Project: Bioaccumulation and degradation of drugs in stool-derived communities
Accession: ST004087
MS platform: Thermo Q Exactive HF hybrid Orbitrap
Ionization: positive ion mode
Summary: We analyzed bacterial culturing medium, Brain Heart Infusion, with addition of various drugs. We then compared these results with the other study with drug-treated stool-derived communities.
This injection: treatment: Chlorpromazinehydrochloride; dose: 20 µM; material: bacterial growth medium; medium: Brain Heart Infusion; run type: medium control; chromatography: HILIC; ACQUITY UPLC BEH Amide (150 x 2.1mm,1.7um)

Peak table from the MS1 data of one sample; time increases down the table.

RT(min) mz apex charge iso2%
1.86 199.108 3.8e5 - -
1.86 306.166 3.8e5 - -
1.86 118.123 3.7e5 - -
1.86 329.182 3.5e5 - -
1.87 156.077 4.3e6 - -
1.87 158.092 1.7e6 - -
1.87 272.128 7.1e5 - -
1.87 170.092 6.8e5 - -
1.87 212.103 5.9e5 - -
1.87 198.113 5.1e5 - -
1.87 510.292 4.9e5 - -
1.87 171.113 4.0e5 - -
1.87 609.361 3.7e5 - -
1.87 217.064 3.6e5 - -
1.87 299.176 3.4e5 - -
1.87 235.144 3.3e5 - -
1.87 193.108 3.3e5 - -
1.87 230.102 4.5e6 1 -
1.87 313.212 5.5e5 - -
1.87 469.266 4.8e5 - -
1.87 92.037 3.4e5 - -
1.88 153.102 4.5e6 1 -
1.88 197.129 3.7e6 1 -
1.88 151.075 2.2e6 1 -
1.88 168.102 1.8e6 - -
1.88 111.092 6.3e5 - -
1.88 487.276 5.4e5 - -
1.88 267.171 4.3e5 - -
1.88 252.171 3.5e5 - -
1.89 220.108 9.1e5 - -
1.89 244.202 4.4e5 - -
1.89 129.066 3.9e5 - -
1.89 249.160 3.3e5 - -
1.90 90.055 3.5e6 - -
1.90 264.113 9.7e5 - -
1.90 378.239 9.0e5 1 -
1.90 457.339 8.6e5 - -
1.90 293.113 8.2e5 - -
1.90 104.071 4.8e5 - -
1.90 328.187 4.2e5 - -
1.90 354.166 4.1e5 - -
1.90 307.144 3.8e5 - -
1.90 123.092 3.6e5 - -
1.90 181.097 3.4e5 - -
1.90 176.092 1.9e6 - -
1.90 271.144 1.1e6 - -
1.90 261.123 1.0e6 - -
1.90 126.055 8.1e5 - -
1.90 489.308 8.0e5 1 -
1.90 310.213 7.7e5 - -
1.90 219.113 7.3e5 - -
1.90 225.123 4.4e5 - -
1.90 331.198 4.2e5 - -
1.90 503.253 4.0e5 - -
1.90 651.371 3.8e5 - -
1.90 261.090 3.5e5 - -
1.91 269.186 4.5e6 1 -
1.91 505.230 2.2e6 1 -
1.91 237.160 1.6e6 1 -
1.91 231.134 1.3e6 - -
1.91 275.103 1.3e6 1 -
1.91 182.081 1.2e6 - -
1.91 155.082 1.2e6 - -
1.91 416.323 9.8e5 - -
1.91 127.087 9.0e5 - -
1.91 305.150 8.3e5 - -
1.91 347.197 8.3e5 - -
1.91 399.224 7.8e5 1 -
1.91 224.128 5.4e5 - -
1.91 372.224 5.4e5 - -
1.91 413.240 5.2e5 - -
1.91 180.113 4.6e5 - -
1.91 343.129 4.3e5 - -
1.91 286.155 4.2e5 - -
1.91 325.187 4.1e5 - -
1.91 335.171 3.4e5 - -
1.91 324.203 1.9e6 1 -
1.91 601.223 1.3e6 1 56
1.91 455.323 1.0e6 1 -
1.91 501.271 8.8e5 - -
1.91 398.240 8.8e5 1 -
1.91 590.284 6.8e5 1 -
1.91 196.145 6.8e5 - -
1.91 140.107 6.6e5 - -
1.91 586.382 6.5e5 - -
1.91 248.139 6.2e5 - -
1.91 382.184 5.9e5 - -
1.91 520.241 5.9e5 - -
1.91 372.213 5.5e5 - -
1.91 581.366 4.9e5 - -
1.91 136.076 3.7e5 - -
1.91 337.224 3.6e5 - -
1.91 227.139 3.4e5 - -
1.91 300.171 3.3e5 - -
1.92 232.154 2.8e6 1 -
1.92 169.257 1.8e6 - -
1.92 287.171 1.1e6 - -
1.92 542.283 9.0e5 1 -
1.92 68.130 8.6e5 - -
1.92 66.116 7.9e5 - -
1.92 113.071 7.9e5 - -
1.92 568.298 7.0e5 1 -
1.92 266.186 6.8e5 - -
1.92 110.060 6.7e5 - -
1.92 431.265 5.9e5 - -
1.92 149.023 5.0e5 - -
1.92 100.112 5.0e5 - -
1.92 324.129 4.8e5 - -
1.92 239.150 4.7e5 - -
1.92 312.130 4.6e5 - -
1.92 188.139 4.4e5 - -
1.92 84.126 3.8e5 - -
1.92 339.166 3.7e5 - -
1.92 84.045 3.7e5 - -
1.92 302.171 3.6e5 - -
1.93 365.182 3.8e6 1 -
1.93 153.041 2.3e6 - -
1.93 120.081 2.1e6 - -
1.93 134.071 1.8e6 - -
1.93 507.282 1.8e6 1 -
1.93 324.064 1.2e6 - -
1.93 165.102 1.1e6 - -
1.93 270.145 1.0e6 - -
1.93 479.212 9.9e5 - -
1.93 203.049 8.2e5 - -
1.93 211.108 7.6e5 - -
1.93 171.149 7.0e5 - -
1.93 275.139 6.8e5 - -
1.93 511.149 6.1e5 - -
1.93 144.102 5.1e5 - -
1.93 370.070 5.0e5 - -
1.93 554.213 4.6e5 - -
1.93 590.329 4.2e5 - -
1.93 103.055 4.1e5 - -
1.93 358.198 3.9e5 - -
1.93 307.131 3.6e5 - -
1.93 388.187 3.5e5 - -
1.93 234.134 3.3e5 - -
1.94 222.171 3.7e6 1 -
1.94 128.107 1.9e6 - -
1.94 264.134 1.8e6 - -
1.94 479.261 1.4e6 1 -
1.94 329.043 7.6e5 - -
1.94 573.304 6.1e5 - -
1.94 230.116 5.4e5 - -
1.94 251.135 5.3e5 - -
1.94 141.066 5.3e5 - -
1.94 322.187 5.2e5 - -
1.94 406.198 5.0e5 - -
1.94 701.387 4.6e5 - -
1.94 152.082 3.8e5 - -
1.94 265.118 3.5e5 - -
1.94 473.276 4.1e6 1 -
1.94 138.091 3.7e6 1 -
1.94 205.064 1.9e6 - -
1.94 427.219 1.9e6 1 -
1.94 206.085 1.5e6 - -
1.94 366.202 8.9e5 - -
1.94 641.330 5.0e5 - -
1.94 91.055 4.1e5 - -
1.94 192.113 3.4e5 - -
1.94 338.182 3.4e5 - -
1.94 251.101 3.3e5 - -
1.94 449.201 3.2e5 - -
1.95 125.071 3.9e6 1 -
1.95 303.170 2.6e6 1 -
1.95 544.241 2.1e6 1 -
1.95 221.103 1.5e6 - -
1.95 392.255 1.4e6 1 -
1.95 242.186 1.3e6 1 -
1.95 475.293 1.2e6 1 -
1.95 604.335 9.6e5 1 -
1.95 295.129 9.1e5 - -
1.95 146.129 6.0e5 - -
1.95 115.087 5.8e5 - -
1.95 443.323 5.6e5 - -
1.95 230.186 5.4e5 - -
1.95 216.123 4.6e5 - -
1.95 330.181 4.3e5 - -
1.95 259.144 4.2e5 - -
1.95 416.054 4.1e5 - -
1.95 228.134 4.0e5 - -
1.95 332.182 3.6e5 - -
1.95 586.360 3.3e5 - -
1.96 203.103 2.6e6 1 -
1.96 262.098 1.8e6 1 -
1.96 151.087 9.4e5 - -
1.96 572.366 6.6e5 - -
1.96 114.055 6.0e5 - -
1.96 245.129 5.4e5 - -
1.96 574.286 5.0e5 - -
1.96 193.097 4.8e5 - -
1.96 275.160 4.8e5 - -
1.96 428.250 3.3e5 - -
1.96 150.066 3.2e5 - -
1.96 342.181 3.2e5 - -
1.96 302.113 4.3e6 2 -
1.96 70.066 3.0e6 - -
1.96 90.092 2.7e6 - -
1.96 172.108 2.2e6 - -
